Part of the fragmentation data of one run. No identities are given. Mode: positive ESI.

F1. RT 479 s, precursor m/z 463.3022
463.303, int 999; 209.188, int 110; 461.323, int 83; 227.025, int 70; 235.168, int 61; 461.286, int 61; 460.241, int 56; 193.117, int 55; 280.035, int 54; 312.189, int 53; 111.040, int 48; 263.106, int 48; 215.086, int 47; 199.110, int 47; 389.220, int 47; 139.078, int 46; 286.125, int 46; 104.108, int 45; 318.692, int 44; 359.825, int 44; 358.679, int 44; 149.027, int 43; 245.110, int 42; 365.147, int 39; 231.170, int 38; 227.193, int 37; 448.304, int 36; 257.191, int 33; 156.079, int 32; 255.172, int 31; 450.237, int 30; 301.140, int 30; 257.132, int 29

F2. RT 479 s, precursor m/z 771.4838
771.484, int 999; 184.076, int 184; 273.095, int 112; 153.060, int 86; 767.533, int 78; 111.051, int 68; 769.468, int 54; 565.167, int 52; 210.079, int 51; 621.010, int 51; 197.129, int 48; 685.382, int 46; 768.524, int 43; 547.370, int 37; 286.138, int 36; 375.243, int 36; 460.268, int 36; 373.235, int 34; 384.177, int 34; 410.283, int 33; 726.367, int 33

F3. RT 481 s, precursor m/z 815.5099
815.509, int 999; 184.075, int 222; 434.401, int 83; 111.045, int 58; 435.308, int 54; 436.312, int 54; 362.137, int 52; 153.058, int 47; 813.702, int 47; 364.708, int 47; 151.154, int 46; 228.134, int 46; 434.745, int 46; 453.316, int 35; 168.079, int 35; 542.208, int 35; 684.437, int 30

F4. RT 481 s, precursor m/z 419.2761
419.275, int 999; 209.190, int 703; 210.194, int 183; 95.090, int 75; 231.173, int 51; 153.095, int 49; 245.149, int 46; 308.141, int 46; 369.719, int 46; 136.126, int 44; 169.109, int 44; 199.099, int 44; 289.733, int 44; 293.138, int 43; 119.036, int 43; 210.163, int 40; 155.068, int 39; 227.201, int 39; 311.156, int 34; 184.071, int 33; 211.181, int 32; 233.071, int 30

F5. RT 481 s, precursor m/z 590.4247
590.424, int 999; 573.399, int 507; 337.107, int 387; 184.071, int 351; 133.086, int 305; 273.221, int 281; 177.113, int 246; 319.222, int 246; 574.405, int 240; 333.165, int 237; 301.144, int 231; 247.204, int 229; 283.219, int 217; 293.169, int 173; 400.141, int 173; 543.331, int 173; 134.057, int 170; 212.055, int 170; 307.174, int 167; 371.166, int 167; 393.765, int 167; 379.195, int 152; 383.249, int 146; 447.261, int 144; 334.173, int 135; 399.210, int 135; 147.080, int 132; 319.185, int 132; 332.221, int 129; 267.100, int 126; 291.224, int 117; 309.231, int 117; 302.143, int 111; 335.156, int 111

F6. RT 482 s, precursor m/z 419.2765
419.276, int 999; 209.191, int 747; 210.193, int 201; 111.081, int 66; 184.067, int 56; 361.275, int 52; 98.984, int 41; 249.163, int 39; 137.096, int 39; 220.109, int 37; 209.154, int 37; 113.093, int 34; 211.188, int 33; 333.179, int 32; 191.186, int 32; 155.070, int 30; 399.264, int 30; 417.297, int 30; 347.184, int 28; 400.260, int 28; 258.119, int 26

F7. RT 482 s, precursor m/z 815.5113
815.508, int 999; 171.069, int 93; 273.102, int 88; 153.056, int 81; 184.074, int 73; 533.268, int 67; 251.110, int 63; 315.180, int 62; 121.065, int 56; 419.176, int 56; 385.150, int 53; 481.272, int 52; 274.104, int 45; 154.055, int 43; 812.588, int 39; 813.514, int 36; 419.238, int 34

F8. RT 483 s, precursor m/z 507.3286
507.328, int 999; 301.141, int 138; 184.075, int 65; 421.221, int 51; 209.191, int 48; 302.143, int 42; 423.283, int 33; 259.123, int 26; 287.139, int 26; 243.122, int 25; 171.071, int 24; 155.071, int 22; 156.077, int 22; 297.173, int 21; 445.276, int 20; 189.092, int 19; 500.104, int 19; 46.953, int 19; 340.244, int 18; 142.061, int 18; 199.091, int 18; 64.002, int 18; 303.196, int 17; 299.161, int 17; 215.087, int 16; 233.078, int 15; 381.193, int 14; 104.104, int 14; 287.199, int 14; 297.240, int 14; 490.325, int 13; 200.101, int 12; 281.126, int 12; 214.112, int 12

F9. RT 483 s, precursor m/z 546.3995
546.393, int 999; 529.374, int 903; 337.101, int 506; 530.376, int 267; 209.116, int 245; 293.175, int 213; 404.249, int 207; 531.388, int 207; 124.000, int 204; 509.290, int 204; 301.146, int 191; 432.298, int 185; 273.215, int 181; 278.215, int 181; 395.349, int 181; 273.177, int 178; 409.309, int 153; 121.068, int 146; 403.232, int 146; 451.331, int 146; 186.084, int 143; 209.195, int 140; 247.204, int 140; 291.232, int 134; 319.135, int 134; 544.328, int 127; 313.176, int 124; 451.282, int 124; 467.334, int 121

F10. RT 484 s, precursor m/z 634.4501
634.451, int 999; 184.069, int 262; 365.139, int 240; 632.384, int 228; 617.420, int 226; 247.208, int 172; 418.190, int 168; 133.087, int 160; 451.270, int 154; 363.251, int 148; 177.111, int 144; 337.102, int 142; 291.235, int 132; 539.671, int 128; 618.432, int 128; 431.240, int 122; 344.173, int 116; 292.249, int 98; 351.202, int 98; 398.238, int 94; 355.250, int 84; 248.208, int 80; 333.158, int 78; 338.109, int 78

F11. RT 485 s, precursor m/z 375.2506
375.249, int 999; 373.311, int 190; 217.089, int 146; 373.211, int 92; 186.151, int 86; 228.117, int 86; 218.139, int 85; 269.191, int 81; 362.243, int 75; 105.073, int 74; 165.132, int 70; 203.087, int 70; 269.146, int 63; 157.066, int 62; 355.299, int 58; 169.197, int 57; 315.233, int 54; 149.059, int 51; 131.089, int 50; 139.147, int 50; 333.188, int 50; 335.218, int 50; 229.128, int 48

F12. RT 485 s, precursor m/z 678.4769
678.478, int 999; 337.109, int 338; 365.135, int 287; 661.454, int 287; 184.074, int 286; 165.093, int 156; 133.087, int 133; 292.232, int 130; 395.312, int 130; 333.167, int 128; 247.209, int 126; 351.208, int 106; 331.294, int 104; 394.326, int 104; 313.200, int 102; 401.238, int 102; 468.248, int 99; 663.459, int 99; 439.262, int 93; 597.306, int 83; 373.271, int 74; 423.271, int 74; 471.217, int 73; 422.237, int 71; 335.262, int 69; 366.135, int 69; 409.232, int 69; 331.159, int 67

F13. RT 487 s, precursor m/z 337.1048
337.105, int 999; 335.187, int 129; 293.172, int 62; 155.117, int 60; 306.074, int 58; 189.141, int 57; 321.244, int 57; 179.104, int 51; 319.231, int 50; 335.273, int 50; 209.198, int 49; 299.174, int 49; 124.120, int 45; 109.100, int 44; 335.129, int 38

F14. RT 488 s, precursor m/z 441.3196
231.172, int 999; 232.177, int 177; 315.180, int 145; 249.181, int 104; 441.314, int 68; 209.189, int 61; 233.079, int 47; 233.156, int 47; 233.184, int 43; 210.195, int 40; 334.254, int 38; 165.092, int 34; 184.071, int 33; 237.193, int 32; 247.210, int 30; 235.172, int 29; 250.187, int 29; 439.238, int 28; 425.223, int 26; 84.995, int 26; 316.187, int 26; 348.271, int 25; 235.203, int 24; 231.137, int 23; 339.822, int 23; 221.213, int 22; 380.246, int 22; 284.160, int 21; 349.233, int 21; 121.102, int 21; 321.214, int 21; 397.142, int 21; 133.088, int 20; 167.097, int 20

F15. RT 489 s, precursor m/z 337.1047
337.105, int 999; 319.260, int 70; 293.171, int 61; 335.176, int 46; 321.278, int 39; 297.168, int 39; 313.139, int 39; 232.848, int 38; 328.253, int 38; 321.233, int 34; 209.190, int 33; 309.191, int 30; 334.346, int 30

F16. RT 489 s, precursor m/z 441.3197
231.172, int 999; 315.180, int 795; 232.174, int 204; 165.095, int 165; 223.202, int 123; 121.067, int 119; 441.321, int 118; 202.130, int 95; 121.096, int 93; 221.188, int 93; 405.161, int 90; 249.181, int 89; 123.080, int 85; 235.208, int 82; 209.190, int 81; 439.321, int 78; 177.168, int 72; 322.216, int 72; 302.231, int 68; 371.147, int 68; 293.059, int 67; 157.100, int 65; 311.195, int 64; 237.208, int 63; 133.083, int 60; 221.158, int 58; 247.194, int 58; 184.071, int 53; 209.155, int 53; 233.188, int 51; 250.187, int 50; 149.091, int 49; 251.081, int 49; 422.232, int 48; 438.326, int 44

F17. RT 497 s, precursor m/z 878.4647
273.098, int 999; 153.056, int 799; 286.141, int 405; 111.044, int 247; 722.527, int 204; 184.073, int 200; 387.189, int 141; 274.100, int 133; 150.055, int 130; 287.141, int 99; 621.479, int 95; 288.115, int 90; 647.889, int 83; 213.070, int 79; 648.387, int 77; 154.058, int 74; 593.491, int 60; 723.529, int 55; 724.542, int 54; 112.047, int 54; 131.081, int 53; 594.506, int 51; 648.895, int 45; 678.483, int 43; 210.075, int 42; 425.715, int 42; 639.391, int 40; 327.169, int 40; 558.827, int 38; 878.463, int 38; 400.240, int 35; 171.063, int 34; 705.843, int 34; 784.286, int 34; 633.363, int 34; 481.415, int 32

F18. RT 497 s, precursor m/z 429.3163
429.319, int 999; 223.204, int 475; 209.190, int 408; 224.210, int 191; 245.185, int 85; 251.073, int 76; 173.106, int 75; 409.349, int 74; 207.066, int 72; 290.685, int 68; 102.073, int 66; 427.335, int 62; 221.193, int 60; 381.335, int 59; 309.242, int 58; 135.117, int 57; 207.137, int 57; 327.097, int 52; 324.325, int 51; 391.107, int 51; 427.203, int 50; 324.137, int 48; 357.248, int 46; 207.172, int 44

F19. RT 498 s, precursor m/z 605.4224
605.422, int 999; 297.239, int 178; 184.075, int 164; 211.046, int 142; 323.255, int 121; 298.247, int 96; 309.276, int 96; 309.239, int 76; 148.063, int 75; 284.265, int 72; 324.269, int 72; 337.103, int 72; 372.259, int 67; 324.194, int 65; 185.074, int 64; 387.222, int 64; 224.217, int 63; 502.678, int 63; 349.191, int 61; 462.771, int 60; 311.256, int 57; 343.101, int 54; 341.259, int 53; 333.205, int 52; 578.346, int 49; 386.726, int 47; 322.254, int 46; 223.091, int 45; 315.224, int 43; 587.412, int 43

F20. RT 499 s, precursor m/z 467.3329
245.188, int 999; 246.190, int 282; 467.334, int 184; 263.199, int 173; 436.307, int 132; 465.313, int 131; 243.172, int 96; 435.306, int 94; 261.178, int 90; 184.069, int 89; 405.340, int 88; 464.308, int 88; 259.137, int 85; 389.300, int 80; 216.117, int 75; 144.077, int 74; 264.199, int 74; 95.086, int 72; 328.343, int 72; 465.241, int 67; 295.318, int 66; 245.080, int 64; 403.172, int 62; 209.032, int 59; 294.309, int 59; 371.269, int 56; 451.361, int 56; 404.283, int 53; 452.362, int 51; 246.112, int 49

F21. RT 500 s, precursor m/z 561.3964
561.397, int 999; 337.106, int 124; 297.240, int 118; 275.251, int 63; 218.166, int 50; 483.303, int 49; 156.102, int 46; 559.419, int 45; 147.079, int 44; 408.342, int 44; 321.241, int 39; 406.746, int 36; 301.147, int 35; 309.281, int 32; 543.383, int 32; 283.151, int 32; 337.220, int 31; 391.210, int 31; 559.273, int 31; 273.184, int 30; 371.182, int 30; 251.267, int 29; 311.271, int 29

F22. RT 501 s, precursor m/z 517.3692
297.240, int 999; 517.370, int 975; 292.261, int 113; 223.207, int 88; 298.244, int 84; 293.245, int 76; 295.194, int 74; 295.218, int 61; 293.178, int 53; 297.168, int 51; 279.235, int 47; 294.317, int 46; 421.220, int 42; 245.183, int 41; 515.365, int 41; 294.282, int 38; 299.251, int 38; 499.348, int 35; 223.102, int 35; 273.168, int 34; 259.109, int 34; 180.918, int 33; 300.122, int 32; 116.969, int 32; 437.116, int 32; 503.347, int 31; 229.069, int 31; 309.208, int 30; 309.284, int 30; 294.255, int 29; 299.195, int 29; 224.214, int 27; 184.071, int 25; 194.998, int 23; 483.278, int 23; 515.243, int 22

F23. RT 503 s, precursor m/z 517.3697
297.240, int 999; 517.369, int 732; 293.247, int 274; 298.244, int 184; 223.205, int 150; 229.055, int 87; 184.077, int 81; 294.242, int 72; 499.365, int 63; 295.218, int 62; 299.202, int 62; 204.254, int 56; 260.198, int 55; 383.026, int 55; 306.272, int 54; 267.258, int 53; 316.208, int 52; 389.338, int 52; 245.184, int 48; 294.281, int 48; 291.234, int 47; 515.327, int 47; 381.174, int 46; 292.265, int 45; 293.162, int 45; 359.212, int 45; 296.181, int 45; 311.254, int 44; 261.184, int 42; 250.214, int 40; 299.255, int 40; 434.249, int 40; 233.188, int 39; 514.417, int 39; 195.000, int 35; 293.204, int 35

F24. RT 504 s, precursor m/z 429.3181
429.319, int 999; 223.206, int 193; 209.191, int 109; 382.342, int 60; 381.340, int 36; 222.120, int 35; 224.212, int 34; 210.190, int 30; 383.343, int 28; 358.216, int 26; 205.133, int 24; 96.089, int 23; 142.991, int 23; 427.204, int 23; 184.073, int 21; 111.080, int 20; 287.201, int 19; 133.102, int 18; 387.223, int 18; 123.116, int 17; 427.238, int 17; 371.193, int 17; 207.138, int 16; 427.329, int 16

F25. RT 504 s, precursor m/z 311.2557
311.255, int 999; 309.204, int 393; 237.111, int 345; 309.236, int 316; 209.118, int 285; 255.121, int 277; 309.279, int 179; 191.106, int 156; 181.044, int 109; 257.131, int 108; 293.182, int 103; 95.088, int 100; 153.056, int 99; 291.268, int 92; 111.047, int 84; 271.295, int 84; 109.843, int 80; 297.729, int 80; 151.056, int 79; 217.083, int 77; 107.051, int 76; 308.268, int 56; 268.199, int 55; 293.247, int 55; 283.155, int 53; 253.214, int 52; 309.131, int 51

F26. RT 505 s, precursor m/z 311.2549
311.254, int 999; 237.112, int 304; 255.121, int 254; 209.118, int 218; 309.240, int 215; 293.177, int 125; 309.279, int 117; 181.046, int 111; 210.125, int 104; 238.115, int 85; 93.068, int 80; 269.288, int 78; 273.149, int 71; 147.118, int 70; 291.232, int 68; 202.158, int 67; 253.157, int 67; 269.188, int 62; 181.122, int 60; 211.154, int 60; 163.109, int 58; 153.050, int 54; 265.178, int 53; 111.047, int 52; 256.131, int 52; 309.133, int 46

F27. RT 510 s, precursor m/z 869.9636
273.097, int 999; 153.054, int 533; 270.146, int 298; 111.042, int 196; 271.153, int 195; 640.388, int 173; 184.070, int 167; 639.892, int 142; 867.551, int 129; 722.534, int 114; 371.191, int 101; 288.101, int 95; 640.881, int 90; 622.482, int 83; 274.103, int 81; 171.065, int 80; 482.346, int 80; 169.062, int 72; 480.407, int 72; 583.488, int 72; 153.011, int 69; 150.056, int 68; 483.338, int 68; 613.785, int 68; 869.954, int 68; 270.101, int 67; 503.323, int 67; 658.952, int 67; 678.509, int 60; 723.540, int 59; 593.490, int 58; 311.181, int 53; 724.534, int 52; 574.397, int 50; 621.496, int 50; 213.078, int 49

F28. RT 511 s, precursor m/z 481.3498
449.324, int 999; 481.351, int 950; 450.327, int 346; 417.298, int 215; 245.185, int 148; 261.182, int 109; 451.329, int 88; 263.199, int 75; 403.316, int 70; 184.076, int 52; 387.326, int 52; 418.301, int 52; 223.208, int 44; 261.106, int 39; 430.323, int 38; 479.401, int 34; 420.361, int 31; 465.376, int 31; 388.333, int 30; 472.300, int 30; 253.213, int 29; 162.036, int 26; 373.304, int 26; 269.169, int 26; 344.003, int 26; 435.349, int 26; 205.119, int 25; 221.139, int 25; 260.198, int 25; 158.081, int 24; 263.252, int 24; 478.323, int 24; 180.103, int 24; 265.217, int 24; 374.303, int 24; 478.405, int 23

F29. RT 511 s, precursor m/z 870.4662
273.097, int 999; 153.055, int 527; 184.075, int 219; 270.144, int 155; 288.109, int 142; 154.057, int 130; 640.386, int 121; 593.494, int 103; 639.877, int 101; 481.341, int 93; 722.519, int 89; 371.194, int 86; 140.894, int 80; 232.066, int 79; 274.097, int 79; 111.044, int 76; 168.065, int 75; 503.354, int 74; 778.957, int 71; 868.519, int 60; 372.202, int 55; 461.163, int 54

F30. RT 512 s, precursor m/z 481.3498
481.349, int 999; 449.325, int 898; 450.328, int 382; 417.297, int 135; 403.317, int 74; 418.302, int 46; 451.330, int 41; 373.307, int 40; 223.207, int 39; 389.299, int 37; 213.151, int 37; 245.188, int 36; 184.072, int 31; 374.304, int 26; 235.094, int 24; 261.184, int 23; 478.321, int 23; 235.208, int 22; 327.799, int 22; 473.295, int 22; 111.038, int 21; 419.349, int 20; 431.321, int 20; 236.174, int 18; 186.087, int 18; 342.773, int 18

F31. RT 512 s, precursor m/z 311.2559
311.256, int 999; 237.112, int 104; 209.116, int 44; 255.122, int 44; 309.287, int 41; 293.171, int 40; 309.201, int 38; 181.050, int 32; 291.273, int 27; 309.131, int 25; 293.249, int 24; 125.073, int 23; 109.025, int 23; 309.238, int 23; 237.227, int 21; 249.286, int 21; 218.198, int 20; 237.147, int 20; 181.117, int 20; 257.163, int 17; 111.046, int 17; 261.224, int 17; 273.218, int 16; 238.112, int 14; 179.181, int 14

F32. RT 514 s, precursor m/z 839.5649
839.570, int 999; 184.073, int 360; 355.273, int 68; 497.311, int 67; 837.514, int 66; 185.112, int 64; 525.330, int 64; 405.201, int 60; 455.314, int 53; 125.002, int 52; 449.338, int 38; 503.327, int 37

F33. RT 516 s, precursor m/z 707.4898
707.491, int 999; 184.073, int 291; 367.313, int 134; 365.133, int 116; 311.252, int 106; 419.311, int 82; 417.297, int 77; 425.260, int 74; 261.118, int 73; 252.196, int 70; 409.293, int 70; 173.000, int 68; 375.191, int 68; 153.092, int 63; 501.279, int 61; 398.224, int 58; 415.296, int 57; 229.059, int 52; 395.315, int 52; 419.259, int 49; 427.317, int 49; 515.328, int 48; 337.102, int 47; 389.244, int 47; 397.239, int 47; 703.541, int 45; 705.608, int 45; 396.319, int 44; 497.312, int 44; 392.298, int 43; 345.104, int 41; 366.137, int 41; 705.534, int 41

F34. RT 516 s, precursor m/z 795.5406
795.541, int 999; 184.074, int 135; 311.257, int 69; 493.267, int 60; 732.385, int 58; 584.137, int 56; 586.938, int 55; 792.610, int 51; 482.341, int 49; 111.061, int 48; 133.104, int 48; 441.198, int 46; 791.541, int 39; 497.308, int 35; 503.317, int 33; 792.536, int 33; 168.079, int 31; 397.236, int 31

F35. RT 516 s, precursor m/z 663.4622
663.466, int 999; 311.256, int 375; 184.073, int 178; 389.244, int 93; 276.122, int 86; 388.244, int 84; 123.124, int 80; 373.265, int 76; 383.182, int 73; 349.142, int 71; 369.257, int 70; 582.893, int 70; 373.234, int 66; 338.104, int 54; 660.498, int 54; 377.302, int 52; 466.315, int 49; 361.283, int 48; 185.077, int 46; 337.107, int 46; 367.271, int 46; 375.291, int 45; 661.423, int 44

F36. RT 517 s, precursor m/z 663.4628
663.463, int 999; 184.072, int 261; 311.253, int 199; 337.110, int 70; 355.274, int 70; 185.073, int 62; 312.257, int 61; 661.391, int 50; 347.250, int 49; 432.707, int 45; 140.027, int 44; 409.243, int 40; 420.284, int 40; 377.254, int 37; 357.241, int 34; 375.290, int 33; 388.249, int 31; 297.256, int 29; 490.244, int 28; 307.263, int 27; 374.271, int 27

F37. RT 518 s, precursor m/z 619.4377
619.439, int 999; 311.257, int 271; 184.075, int 209; 337.108, int 182; 333.170, int 138; 104.107, int 78; 331.186, int 74; 458.281, int 72; 312.261, int 71; 297.242, int 70; 349.139, int 60; 431.715, int 60; 261.112, int 58; 295.205, int 55; 264.210, int 47; 503.327, int 44; 210.045, int 39; 365.135, int 39; 377.230, int 38; 490.320, int 38; 616.445, int 38; 335.177, int 37

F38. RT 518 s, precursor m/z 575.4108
575.413, int 999; 184.072, int 326; 311.257, int 273; 337.112, int 196; 297.242, int 118; 312.267, int 95; 437.294, int 84; 318.171, int 80; 333.170, int 80; 437.785, int 79; 344.100, int 76; 261.116, int 75; 256.140, int 72; 271.869, int 70; 354.713, int 70; 206.045, int 68; 394.259, int 68; 159.118, int 63; 329.250, int 62; 289.176, int 57; 573.349, int 56; 573.849, int 56; 289.272, int 54; 301.146, int 50; 514.369, int 48; 365.138, int 47; 317.205, int 45

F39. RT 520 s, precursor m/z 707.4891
707.488, int 999; 184.075, int 173; 389.246, int 66; 98.982, int 54; 388.245, int 32; 487.597, int 29; 705.415, int 27; 342.260, int 26; 341.264, int 26; 186.082, int 26; 454.313, int 26; 296.687, int 25; 333.175, int 25; 309.157, int 25; 703.544, int 24; 365.132, int 23; 343.229, int 22; 421.236, int 20; 417.257, int 19; 390.249, int 17; 396.252, int 17

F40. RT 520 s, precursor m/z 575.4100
575.410, int 999; 311.254, int 174; 337.109, int 98; 297.240, int 85; 572.348, int 81; 302.210, int 75; 317.252, int 69; 522.148, int 61; 301.226, int 59; 312.267, int 55; 564.322, int 53; 133.110, int 52; 168.084, int 49; 261.043, int 48; 337.169, int 48; 461.246, int 45; 369.243, int 44; 184.071, int 42; 338.115, int 42; 335.299, int 42; 351.202, int 40; 293.207, int 38; 341.173, int 37; 386.152, int 36; 301.139, int 36; 292.234, int 33; 305.251, int 33

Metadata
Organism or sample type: Tunicata
Instrument: Bruker Maxis qTOF
Preparation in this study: Tunicate extracts analysed on a Bruker Maxis qTOF mass spectrometer.
This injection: setting: South Africa marine collection; material: tunicate extract; method: Bruker Maxis qTOF
Dataset: South African Tunicate Collection
MassIVE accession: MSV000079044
